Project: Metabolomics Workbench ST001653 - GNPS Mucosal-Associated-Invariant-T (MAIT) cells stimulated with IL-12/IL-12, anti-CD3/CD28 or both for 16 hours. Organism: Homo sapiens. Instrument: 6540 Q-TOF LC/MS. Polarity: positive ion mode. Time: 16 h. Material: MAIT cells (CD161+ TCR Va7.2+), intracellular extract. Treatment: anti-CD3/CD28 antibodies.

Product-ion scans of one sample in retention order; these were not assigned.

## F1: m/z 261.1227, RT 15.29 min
{"mz_array": [80.9442, 80.9861, 84.9583, 84.9988, 157.8728, 158.9819, 200.1967, 224.8519, 224.9308, 227.9464, 255.9046], "intensity_array": [63, 6, 100, 6, 39, 39, 22, 86, 6, 50, 10]}

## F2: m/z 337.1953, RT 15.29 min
{"mz_array": [82.9425, 93.0664, 111.0352, 142.9377, 160.8950, 167.1036, 179.0638, 181.0825, 181.1179, 195.1306, 226.8975, 277.0736, 279.1541, 295.6935, 307.1847, 315.8143, 320.1570, 337.1971], "intensity_array": [5, 11, 16, 16, 6, 6, 2, 17, 2, 9, 13, 11, 3, 4, 4, 2, 2, 100]}

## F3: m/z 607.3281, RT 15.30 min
{"mz_array": [153.0608, 200.9474, 278.8916, 288.9230, 307.2010, 335.1374, 385.9467, 405.8511, 462.8759, 475.0689, 481.1702, 487.7755, 495.7304, 502.7210, 516.8355, 563.0110, 592.0274, 607.3303], "intensity_array": [6, 13, 11, 6, 6, 8, 8, 5, 19, 5, 5, 4, 9, 16, 6, 13, 11, 100]}

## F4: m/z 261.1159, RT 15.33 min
{"mz_array": [75.8727, 88.0735, 88.0999, 108.0774, 116.0510, 116.0886, 182.9331, 188.1385, 198.0720, 214.2141], "intensity_array": [8, 100, 12, 52, 99, 6, 69, 37, 9, 27]}

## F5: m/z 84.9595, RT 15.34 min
{"mz_array": [81.9360, 83.1328], "intensity_array": [100, 12]}

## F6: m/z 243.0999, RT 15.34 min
{"mz_array": [69.0692, 88.9539, 100.0763, 100.8611, 102.0425, 102.0891, 104.9651, 130.9132, 133.8682, 133.8914, 149.0939, 162.8914, 211.1392, 211.1745, 211.1990], "intensity_array": [100, 33, 10, 6, 15, 55, 4, 5, 31, 7, 35, 4, 63, 7, 4]}

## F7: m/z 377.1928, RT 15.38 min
{"mz_array": [98.9739, 145.0643, 158.9559, 191.0638, 196.0862, 204.8018, 235.0969, 236.1286, 242.8826, 250.1433, 263.1284, 303.1533, 321.2463, 343.3073, 347.2189, 347.2565, 348.2180, 377.1915], "intensity_array": [19, 14, 10, 39, 35, 5, 16, 8, 5, 16, 20, 6, 13, 5, 25, 5, 13, 100]}

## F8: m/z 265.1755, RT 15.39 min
{"mz_array": [84.0810, 84.1191, 123.0800, 125.0685, 133.9668, 136.0637, 179.0972, 192.1182, 207.1317, 207.1928, 236.1650, 236.2398, 265.1727], "intensity_array": [75, 5, 47, 13, 67, 49, 49, 15, 96, 3, 59, 5, 100]}

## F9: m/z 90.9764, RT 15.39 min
{"mz_array": [65.3941, 72.4279, 77.0379, 88.9067], "intensity_array": [67, 44, 100, 22]}

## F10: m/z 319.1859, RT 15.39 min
{"mz_array": [80.0487, 91.0557, 135.0505, 135.0816, 161.1117, 164.0558, 177.0410, 285.2184, 285.2694, 285.3105, 319.1842], "intensity_array": [100, 45, 42, 6, 24, 48, 42, 85, 8, 4, 39]}

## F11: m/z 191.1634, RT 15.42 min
{"mz_array": [60.0521, 69.0628, 94.0637, 133.0499, 135.0412, 135.1625, 152.1011, 164.1040, 169.9870, 173.9301], "intensity_array": [100, 6, 30, 16, 11, 5, 17, 5, 7, 19]}

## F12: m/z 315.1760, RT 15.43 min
{"mz_array": [67.0536, 91.0529, 116.0924, 123.1144, 128.1080, 140.9598, 142.9998, 158.8899, 167.1054, 169.0867, 184.1348, 206.0586, 221.2209, 225.1105, 225.1561, 232.9990, 251.8201, 315.1794], "intensity_array": [19, 13, 22, 87, 88, 98, 95, 94, 35, 76, 100, 51, 27, 40, 32, 45, 65, 76]}

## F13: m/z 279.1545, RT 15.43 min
{"mz_array": [71.0465, 80.9523, 82.9438, 135.0374, 135.0935, 146.8431, 153.0555, 159.1128, 159.1540, 163.0734, 163.1233, 203.8825, 205.0816, 207.1195, 214.7522, 221.1121, 253.1352, 279.1536], "intensity_array": [54, 19, 56, 50, 12, 11, 22, 39, 5, 97, 5, 24, 83, 55, 17, 44, 9, 100]}

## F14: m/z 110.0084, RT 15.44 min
{"mz_array": [61.9529, 65.9671, 66.0166, 66.0388, 66.0519, 78.9936, 79.0200], "intensity_array": [5, 9, 83, 9, 4, 100, 11]}

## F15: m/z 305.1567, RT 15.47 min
{"mz_array": [71.0817, 145.9716, 146.9127, 154.9869, 189.0550, 189.1074, 195.0637, 238.8864, 303.2473, 305.1566], "intensity_array": [5, 2, 9, 2, 3, 1, 10, 4, 3, 100]}

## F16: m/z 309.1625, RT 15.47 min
{"mz_array": [124.9873, 133.1006, 140.9977, 141.0448, 143.0299, 170.9274, 175.1068, 219.1311, 233.1698, 235.1289, 260.2795, 309.1653], "intensity_array": [45, 100, 83, 9, 75, 26, 50, 57, 39, 34, 43, 84]}

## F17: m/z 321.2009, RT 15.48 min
{"mz_array": [80.9480, 97.0280, 97.0643, 143.0032, 145.0149, 145.1014, 154.0567, 170.9610, 189.0423, 189.1028, 212.1797, 224.0936, 234.0695, 249.1060, 271.9961, 274.8789, 277.0963, 321.2032], "intensity_array": [63, 43, 5, 57, 37, 6, 12, 15, 61, 4, 8, 15, 35, 23, 67, 46, 100, 72]}

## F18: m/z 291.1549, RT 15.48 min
{"mz_array": [68.9809, 89.1243, 102.9659, 112.9575, 129.0085, 134.0695, 174.0141, 233.1481, 239.0936], "intensity_array": [100, 13, 16, 26, 11, 24, 54, 46, 10]}

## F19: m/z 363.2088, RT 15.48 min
{"mz_array": [90.9757, 164.9229, 178.0661, 183.0959, 194.8824, 202.9306, 208.9493, 218.9081, 232.0873, 236.9503, 246.8716, 255.1091, 272.0950, 292.1477, 292.9953, 310.8784, 333.1645, 363.2123], "intensity_array": [54, 10, 41, 53, 11, 26, 14, 28, 10, 21, 41, 25, 43, 14, 12, 28, 26, 100]}

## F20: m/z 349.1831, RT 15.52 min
{"mz_array": [80.9475, 89.0622, 90.9761, 99.0391, 109.0246, 126.1310, 135.0228, 146.0936, 184.9298, 194.8748, 205.1205, 238.2982, 257.8344, 274.0714, 305.1331, 317.1636, 333.1995, 349.1812], "intensity_array": [4, 5, 24, 10, 7, 10, 25, 19, 7, 5, 4, 4, 12, 19, 11, 7, 10, 100]}

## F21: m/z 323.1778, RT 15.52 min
{"mz_array": [86.0941, 96.9351, 97.0279, 97.9251, 100.9886, 160.9881, 191.0415, 193.0823, 209.0405, 210.0004, 221.0095, 227.8935, 233.1611, 236.0491, 266.9213, 277.0932, 294.1291, 323.1795], "intensity_array": [14, 11, 12, 6, 12, 9, 19, 20, 8, 31, 10, 18, 22, 16, 20, 17, 13, 100]}

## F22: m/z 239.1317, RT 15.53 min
{"mz_array": [80.9462, 82.9838, 84.9578, 89.0587, 105.0314, 106.0367, 116.0623, 120.0352, 121.0989, 123.0798, 123.1289, 133.0045, 135.1147, 141.9582, 163.0724, 190.9326, 197.9435, 197.9641], "intensity_array": [26, 30, 53, 63, 95, 52, 9, 15, 66, 100, 6, 41, 25, 47, 90, 18, 16, 18]}

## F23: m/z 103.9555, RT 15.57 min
{"mz_array": [60.9859, 62.9271, 65.0371, 77.0375, 77.0746, 78.9064], "intensity_array": [43, 43, 36, 100, 10, 9]}

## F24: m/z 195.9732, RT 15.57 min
{"mz_array": [73.0297, 77.0366, 77.0790, 81.0344, 91.0518, 98.9606, 112.9882, 119.9439, 119.9714, 122.0652, 123.9708, 132.0108, 132.9956, 133.0435, 134.1051, 150.1753, 181.1121, 195.9730], "intensity_array": [6, 92, 4, 17, 47, 37, 32, 100, 11, 52, 4, 51, 31, 6, 9, 9, 26, 93]}

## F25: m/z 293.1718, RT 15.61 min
{"mz_array": [84.9592, 90.9770, 124.9488, 127.8580, 137.9963, 149.0572, 176.9485, 209.9382, 237.1048, 250.1667, 250.2374, 293.1700], "intensity_array": [76, 84, 55, 3, 6, 45, 36, 53, 24, 83, 6, 100]}

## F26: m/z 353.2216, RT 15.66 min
{"mz_array": [80.0220, 90.9745, 117.0157, 123.0435, 131.0858, 136.9330, 152.0711, 175.1226, 207.0982, 209.1175, 212.1988, 265.0805, 288.1524, 291.2293, 302.8871, 307.1830, 321.2020, 322.2056], "intensity_array": [84, 100, 23, 18, 28, 19, 14, 28, 25, 35, 90, 25, 17, 17, 13, 43, 70, 32]}

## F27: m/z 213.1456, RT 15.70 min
{"mz_array": [72.0789, 73.0831, 74.0952, 77.0384, 78.0410, 84.9597, 141.0002], "intensity_array": [4, 3, 4, 100, 17, 5, 15]}

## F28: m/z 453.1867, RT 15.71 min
{"mz_array": [238.1126, 249.1445, 251.1199, 261.1310, 291.1961, 315.6727, 327.0147, 328.7946, 336.1840, 379.2444, 395.2125, 409.1356, 414.9839, 418.9633, 426.3116, 432.7084, 435.2358, 453.1875], "intensity_array": [18, 8, 6, 12, 6, 7, 11, 12, 6, 11, 7, 7, 11, 6, 7, 9, 6, 100]}

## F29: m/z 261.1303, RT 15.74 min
{"mz_array": [71.0488, 71.0866, 73.0640, 73.1014, 80.9481, 84.9600, 97.9896, 98.0406, 116.9993, 117.0501, 173.0079, 177.1531, 191.1467, 206.1129, 261.1289], "intensity_array": [26, 2, 19, 1, 2, 8, 18, 1, 22, 1, 4, 12, 5, 11, 100]}

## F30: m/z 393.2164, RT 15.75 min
{"mz_array": [124.0435, 211.0569, 213.0368, 229.0764, 232.0921, 237.1151, 247.1273, 259.0497, 263.1230, 264.8432, 278.2105, 295.0652, 361.2301, 362.7137, 363.7339, 376.2152, 377.2317, 393.2177], "intensity_array": [6, 24, 17, 16, 11, 5, 15, 21, 29, 14, 40, 8, 6, 5, 6, 19, 4, 100]}

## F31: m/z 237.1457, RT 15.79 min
{"mz_array": [80.9466, 89.0622, 92.0470, 92.0687, 95.0844, 123.0783, 137.0950, 159.0995, 159.1390, 164.0785, 177.0032], "intensity_array": [33, 8, 80, 11, 54, 75, 24, 100, 5, 9, 21]}

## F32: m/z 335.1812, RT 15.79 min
{"mz_array": [67.0524, 95.0839, 108.0538, 126.0525, 126.1371, 133.1042, 133.1219, 174.0130, 190.9227, 212.1998, 236.9276, 248.1423, 278.2474, 279.2383, 280.2398, 286.8470, 290.2445, 304.1359], "intensity_array": [31, 35, 20, 100, 14, 18, 6, 26, 15, 41, 17, 44, 9, 56, 32, 21, 10, 12]}

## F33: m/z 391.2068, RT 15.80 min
{"mz_array": [93.0714, 127.0748, 136.9203, 152.1124, 153.1010, 191.0659, 230.1160, 240.8836, 247.0526, 288.9248, 304.8964, 309.2963, 315.8628, 319.1859, 359.1829, 359.2102, 374.2343, 391.2072], "intensity_array": [17, 28, 12, 24, 10, 30, 20, 21, 31, 11, 10, 10, 9, 10, 12, 20, 27, 100]}

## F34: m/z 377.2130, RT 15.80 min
{"mz_array": [80.0225, 84.9593, 94.0249, 96.9933, 136.0659, 164.0638, 191.0971, 206.0874, 208.1441, 221.1178, 249.8032, 250.0446, 250.7605, 258.9430, 263.8741, 289.1418, 319.1833, 325.2337], "intensity_array": [15, 27, 40, 96, 12, 36, 52, 23, 91, 54, 10, 15, 18, 27, 26, 37, 100, 44]}

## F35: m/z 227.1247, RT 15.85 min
{"mz_array": [69.0697, 72.0527, 88.9078, 90.9766, 97.0909, 106.9749, 111.8896, 135.9662, 157.8741], "intensity_array": [25, 28, 6, 100, 11, 3, 21, 14, 4]}

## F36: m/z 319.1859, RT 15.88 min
{"mz_array": [81.0645, 84.0744, 90.9201, 91.0531, 91.0895, 140.0350, 145.1210, 200.1726, 200.2321, 228.2331, 237.0057, 268.8952, 289.1673, 319.1898], "intensity_array": [7, 7, 4, 85, 3, 8, 59, 55, 3, 41, 62, 11, 60, 100]}

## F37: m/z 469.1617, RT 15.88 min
{"mz_array": [154.0931, 178.1194, 209.1008, 233.1113, 239.0856, 263.1576, 266.9243, 268.2275, 288.8821, 310.8611, 312.1364, 334.9146, 335.2220, 337.1577, 340.1763, 349.2029, 398.1532, 469.1619], "intensity_array": [75, 79, 52, 58, 48, 71, 42, 39, 100, 43, 44, 48, 42, 71, 54, 65, 50, 52]}

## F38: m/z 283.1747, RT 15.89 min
{"mz_array": [79.9505, 80.9463, 84.9591, 113.0981, 133.0851, 186.1387, 197.1768, 197.2452, 201.0994, 223.1990, 246.2905, 265.1385, 265.2323], "intensity_array": [22, 100, 36, 11, 72, 21, 22, 17, 28, 70, 15, 80, 4]}

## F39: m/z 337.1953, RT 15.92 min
{"mz_array": [73.0635, 119.0482, 123.0392, 123.0754, 142.9375, 207.0950, 212.1986, 232.8898, 237.0862, 252.0398, 279.2397, 280.2404, 291.1370, 293.1718, 305.1334, 305.1683, 321.1985, 337.1962], "intensity_array": [20, 19, 17, 58, 22, 28, 32, 13, 29, 30, 29, 14, 11, 16, 35, 43, 19, 100]}

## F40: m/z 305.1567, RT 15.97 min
{"mz_array": [62.9791, 64.9803, 123.1136, 137.0580, 139.0411, 175.1171, 192.1047, 193.2299, 204.9548, 204.9935, 227.1741, 231.1304, 263.1735, 263.2182, 275.1613, 290.1671, 302.9762, 305.1561], "intensity_array": [2, 7, 6, 10, 6, 7, 1, 1, 9, 1, 4, 4, 7, 1, 3, 6, 2, 100]}

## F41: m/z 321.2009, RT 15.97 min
{"mz_array": [80.9460, 80.9616, 135.0371, 135.1301, 141.0882, 222.9026, 222.9671, 229.2336, 233.0664, 233.1109, 233.1355, 249.1053, 261.1342, 262.1365, 262.8753, 264.8559, 280.1510, 321.1981], "intensity_array": [24, 5, 9, 6, 16, 100, 6, 63, 40, 4, 63, 33, 23, 6, 25, 50, 4, 75]}

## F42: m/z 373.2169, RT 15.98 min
{"mz_array": [62.9803, 63.0252, 143.8228, 155.0273, 201.0415, 237.9126, 247.1319, 258.1813, 293.8256, 300.1026, 328.2150, 333.2479, 333.2995, 338.8511, 343.2751, 343.3009, 358.2464, 373.2173], "intensity_array": [32, 3, 3, 23, 19, 2, 15, 15, 18, 23, 14, 14, 2, 6, 9, 6, 10, 100]}

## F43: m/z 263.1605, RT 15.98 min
{"mz_array": [84.9588, 84.9860, 105.0360, 105.0798, 105.0941, 125.0945, 137.0955, 159.0793, 230.8648, 246.0983], "intensity_array": [100, 5, 96, 6, 6, 55, 76, 54, 18, 17]}

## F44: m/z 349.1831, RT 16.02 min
{"mz_array": [80.9466, 85.9967, 91.0787, 101.0602, 108.9625, 109.0996, 152.0557, 232.1727, 237.1567, 263.1582, 263.8780, 266.8282, 271.9665, 291.1877, 293.9422, 328.7964, 332.2527, 349.1834], "intensity_array": [11, 15, 4, 5, 7, 7, 7, 7, 12, 10, 10, 6, 23, 13, 9, 9, 15, 100]}

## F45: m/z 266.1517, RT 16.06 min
{"mz_array": [62.0434, 83.0222, 83.0456, 84.9572, 97.0628, 135.9660, 137.0258, 147.0896, 156.8890, 175.0428, 183.9873, 189.9554, 191.0695, 194.1452, 209.0449, 226.0592, 235.1032, 250.1736], "intensity_array": [28, 52, 70, 16, 31, 86, 57, 46, 15, 100, 69, 38, 12, 28, 33, 46, 24, 91]}

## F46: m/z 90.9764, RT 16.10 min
{"mz_array": [65.0389, 67.5342, 72.4876], "intensity_array": [100, 33, 84]}

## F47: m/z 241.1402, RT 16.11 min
{"mz_array": [69.0705, 71.0476, 95.1092, 106.9766, 107.0126, 130.1546, 138.1844, 162.9057, 163.0160, 182.9165, 182.9486], "intensity_array": [91, 100, 18, 82, 5, 64, 6, 49, 5, 70, 5]}

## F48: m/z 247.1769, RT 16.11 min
{"mz_array": [71.0826, 79.9812, 90.0350, 90.0608, 93.0673, 93.1062, 101.0945, 102.0879, 118.0846, 143.0711, 157.0529, 159.1117, 165.0565, 170.0972, 186.8978, 187.1479, 188.9019, 217.0533], "intensity_array": [55, 49, 95, 8, 67, 5, 25, 16, 56, 100, 57, 6, 4, 49, 54, 37, 28, 70]}

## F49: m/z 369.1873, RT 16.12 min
{"mz_array": [80.0219, 80.0522, 90.9760, 124.0452, 165.0498, 183.0594, 214.0512, 249.0696, 265.1451, 275.0955, 294.7905, 312.2158, 316.8539, 333.1678, 351.1548, 351.2113, 360.2418, 369.1857], "intensity_array": [100, 10, 69, 47, 35, 60, 40, 69, 20, 18, 48, 11, 18, 34, 57, 15, 39, 70]}

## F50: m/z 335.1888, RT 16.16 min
{"mz_array": [64.9779, 70.0645, 83.0475, 90.9773, 126.0525, 148.1424, 151.0721, 151.0844, 155.0282, 163.1110, 210.2183, 228.1933, 231.0547, 234.1814, 234.2175, 234.9695, 279.2375, 303.1828], "intensity_array": [65, 49, 100, 40, 40, 27, 32, 19, 31, 26, 24, 28, 20, 28, 15, 27, 20, 31]}

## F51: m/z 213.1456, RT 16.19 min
{"mz_array": [74.0963, 77.0373, 83.0840, 84.9572, 126.9710, 133.0626], "intensity_array": [100, 35, 58, 12, 11, 42]}

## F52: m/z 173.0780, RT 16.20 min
{"mz_array": [67.0518, 74.9459, 86.9447, 91.0530, 96.9600, 96.9723, 101.9396, 101.9894, 133.9278, 140.9482, 140.9757, 146.0816, 146.1325, 161.0322], "intensity_array": [47, 14, 87, 14, 22, 10, 65, 5, 48, 51, 4, 100, 5, 66]}

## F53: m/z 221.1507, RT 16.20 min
{"mz_array": [91.0529, 96.9378, 96.9859, 106.9940, 122.1021, 123.1180, 133.0979, 133.1316, 149.0206, 149.0773, 152.9919, 199.7893, 211.2216], "intensity_array": [11, 56, 4, 49, 9, 95, 72, 4, 100, 5, 35, 19, 22]}

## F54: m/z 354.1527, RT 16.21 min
{"mz_array": [66.0062, 80.9461, 81.0678, 90.9770, 93.0700, 116.9072, 123.1129, 136.0588, 140.0772, 174.1860, 182.0792, 182.2246, 185.0376, 193.1228, 223.0938, 261.1426, 300.8373, 322.9832], "intensity_array": [21, 33, 18, 100, 31, 5, 21, 22, 25, 7, 13, 6, 24, 9, 25, 16, 13, 6]}

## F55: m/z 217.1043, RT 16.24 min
{"mz_array": [80.9477, 84.9594, 106.0641, 107.0480, 113.0573, 118.0873, 123.0800, 123.1384, 134.8974, 134.9241, 148.1656, 149.0578, 149.0870, 176.0800, 176.1326, 177.0949, 212.1868, 217.1013], "intensity_array": [25, 34, 46, 9, 16, 49, 41, 3, 40, 7, 6, 31, 4, 73, 3, 38, 5, 100]}

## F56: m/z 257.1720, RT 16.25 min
{"mz_array": [123.1127, 124.8777, 124.9097, 180.8156, 203.1967, 215.1231, 230.1840, 236.0605, 242.2470, 242.2776], "intensity_array": [100, 60, 5, 15, 12, 41, 58, 84, 40, 14]}

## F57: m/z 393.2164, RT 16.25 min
{"mz_array": [80.9481, 81.0679, 100.1092, 124.0428, 130.1582, 191.1007, 236.1301, 237.1366, 268.1935, 277.1407, 307.1525, 312.6613, 319.1639, 332.2599, 335.1396, 347.8743, 361.2308, 393.2167], "intensity_array": [9, 25, 16, 11, 14, 14, 22, 9, 15, 10, 8, 10, 9, 12, 12, 8, 8, 100]}

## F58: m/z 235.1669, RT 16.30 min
{"mz_array": [68.9820, 84.9601, 96.9803, 97.0076, 107.0855, 129.9565, 131.0007, 145.0177, 148.9080], "intensity_array": [65, 78, 100, 7, 66, 19, 21, 72, 55]}

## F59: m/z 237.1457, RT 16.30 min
{"mz_array": [67.0528, 67.0863, 84.9573, 84.9829, 84.9995, 92.0560, 105.0326, 109.0662, 124.0825, 156.8873, 163.0719, 163.1135, 181.1256, 181.1997, 197.0995, 217.9855, 218.0386, 237.1445], "intensity_array": [85, 6, 100, 4, 3, 16, 50, 73, 9, 57, 64, 4, 46, 7, 37, 79, 4, 12]}

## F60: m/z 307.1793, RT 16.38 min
{"mz_array": [68.0584, 69.0322, 69.0504, 84.9098, 84.9592, 84.9942, 123.0774, 135.1155, 149.0559, 184.1680, 187.1087, 189.0173, 231.0997, 233.0136, 248.8754, 275.1192, 276.1747, 287.1208], "intensity_array": [88, 48, 9, 60, 42, 80, 48, 33, 100, 23, 40, 91, 74, 60, 22, 26, 8, 9]}

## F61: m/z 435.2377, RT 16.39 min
{"mz_array": [81.0168, 123.0382, 139.0379, 149.0565, 167.0627, 192.0736, 224.9106, 249.1066, 256.8908, 271.0243, 295.1502, 327.0949, 334.1938, 364.1816, 375.2142, 400.2770, 418.3291, 435.2348], "intensity_array": [31, 42, 32, 18, 26, 35, 20, 41, 29, 40, 38, 54, 27, 26, 51, 23, 27, 100]}

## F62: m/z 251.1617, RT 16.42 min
{"mz_array": [104.9086, 110.9753, 120.0781, 135.0252, 135.0816, 139.0247, 139.0952, 148.9924, 153.0887, 170.9125, 170.9683, 179.9427, 224.7785], "intensity_array": [16, 20, 31, 6, 14, 31, 14, 14, 19, 100, 7, 44, 15]}

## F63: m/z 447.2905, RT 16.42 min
{"mz_array": [74.0942, 85.9970, 107.0861, 151.0933, 217.1154, 271.1330, 291.8114, 304.8320, 322.0996, 335.9042, 359.0741, 373.1790, 385.1991, 387.1981, 387.2482, 402.2245, 418.2272, 447.2904], "intensity_array": [19, 7, 23, 3, 7, 9, 4, 3, 10, 3, 8, 11, 9, 6, 9, 5, 9, 100]}

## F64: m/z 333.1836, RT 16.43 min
{"mz_array": [107.0841, 107.1296, 125.0942, 163.0713, 205.0402, 258.1841, 273.0999, 275.1646, 289.1232, 294.1300, 299.1931, 299.2333, 299.9869, 306.1669, 306.2146, 317.1692, 317.2773, 318.0214], "intensity_array": [61, 8, 65, 21, 36, 12, 9, 18, 29, 18, 56, 8, 9, 100, 8, 58, 12, 43]}

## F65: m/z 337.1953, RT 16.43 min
{"mz_array": [82.9437, 90.9753, 109.0257, 110.9728, 121.0632, 159.1134, 163.0718, 163.1110, 167.0665, 193.0804, 257.0932, 279.9705, 292.1804, 296.0461, 303.2989, 319.1831, 321.2038, 337.1948], "intensity_array": [73, 55, 49, 11, 13, 15, 37, 23, 12, 37, 28, 10, 14, 10, 20, 63, 17, 100]}

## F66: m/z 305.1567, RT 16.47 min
{"mz_array": [84.9578, 91.0542, 118.0627, 127.1250, 129.0230, 171.0607, 189.0222, 192.0452, 203.0107, 203.0491, 222.2455, 237.1395, 259.7985, 262.2942, 280.1454, 280.8953, 288.7328, 305.1544], "intensity_array": [10, 13, 6, 7, 8, 4, 8, 1, 11, 1, 1, 1, 1, 1, 2, 1, 3, 100]}

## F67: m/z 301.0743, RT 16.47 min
{"mz_array": [98.0592, 98.0923, 129.0869, 133.0991, 133.1316, 150.0735, 150.0990, 201.9693, 202.0084, 211.0228, 211.1945, 211.2546, 215.1113, 219.1044, 224.8448, 262.9770, 289.1826, 301.0719], "intensity_array": [40, 4, 100, 72, 8, 50, 7, 52, 5, 30, 8, 9, 24, 26, 13, 19, 30, 11]}

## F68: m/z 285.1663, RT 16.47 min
{"mz_array": [62.9801, 80.9473, 88.0758, 97.9332, 123.0778, 141.0214, 149.1285, 178.8873, 186.9553, 194.8719, 210.1156, 226.2150, 255.0775, 270.1247, 270.2394, 270.7972, 285.1635], "intensity_array": [10, 15, 26, 3, 11, 23, 6, 26, 6, 4, 15, 100, 18, 37, 9, 4, 61]}

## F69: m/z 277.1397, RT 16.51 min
{"mz_array": [82.9441, 118.9896, 151.1618, 187.8556, 189.0414, 191.1367, 194.9325, 201.0446, 204.1152, 219.1321, 277.1393], "intensity_array": [11, 12, 4, 13, 17, 3, 24, 21, 4, 11, 100]}

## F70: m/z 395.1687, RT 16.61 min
{"mz_array": [64.9755, 80.9460, 85.9982, 90.9762, 148.0475, 149.0536, 166.0894, 177.0871, 182.9572, 190.0826, 237.1042, 259.0916, 332.6713, 350.8126, 365.1892, 365.2365, 379.1965, 395.1646], "intensity_array": [16, 16, 24, 9, 16, 13, 11, 17, 9, 19, 18, 8, 10, 7, 14, 12, 11, 100]}

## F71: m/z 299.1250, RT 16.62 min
{"mz_array": [60.0803, 62.9809, 79.0499, 84.9582, 87.0314, 87.0594, 89.0574, 95.0866, 100.0724, 133.0854, 159.0796, 159.1101, 213.0992, 213.1297, 223.2217, 226.2170, 241.0975, 285.1343], "intensity_array": [32, 92, 45, 78, 100, 9, 86, 8, 19, 13, 28, 5, 41, 8, 14, 41, 18, 32]}

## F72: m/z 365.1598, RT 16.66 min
{"mz_array": [71.0481, 101.0589, 120.0790, 148.0502, 158.9642, 167.1350, 203.0476, 207.0959, 222.1057, 225.1103, 234.8446, 235.1243, 237.1181, 303.1547, 307.8573, 332.8157, 333.1968, 347.1490], "intensity_array": [47, 36, 40, 57, 32, 12, 48, 25, 38, 26, 13, 26, 42, 100, 15, 28, 41, 26]}

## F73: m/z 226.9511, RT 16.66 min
{"mz_array": [69.0687, 81.0667, 90.9765, 98.9834, 99.0146, 99.0352, 101.9632, 102.0000, 112.1363, 155.8920, 197.1057, 197.8131], "intensity_array": [90, 6, 100, 65, 6, 3, 32, 4, 9, 46, 38, 5]}

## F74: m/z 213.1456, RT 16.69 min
{"mz_array": [84.9594, 84.9826, 85.0084, 96.9264, 96.9385, 96.9792, 96.9962, 115.1048, 121.0994, 121.1235, 137.0954, 137.1272, 156.0252, 172.0943, 172.1348, 175.1422, 185.1190, 203.1273], "intensity_array": [79, 11, 4, 28, 100, 7, 5, 6, 52, 8, 45, 4, 5, 45, 5, 13, 57, 7]}
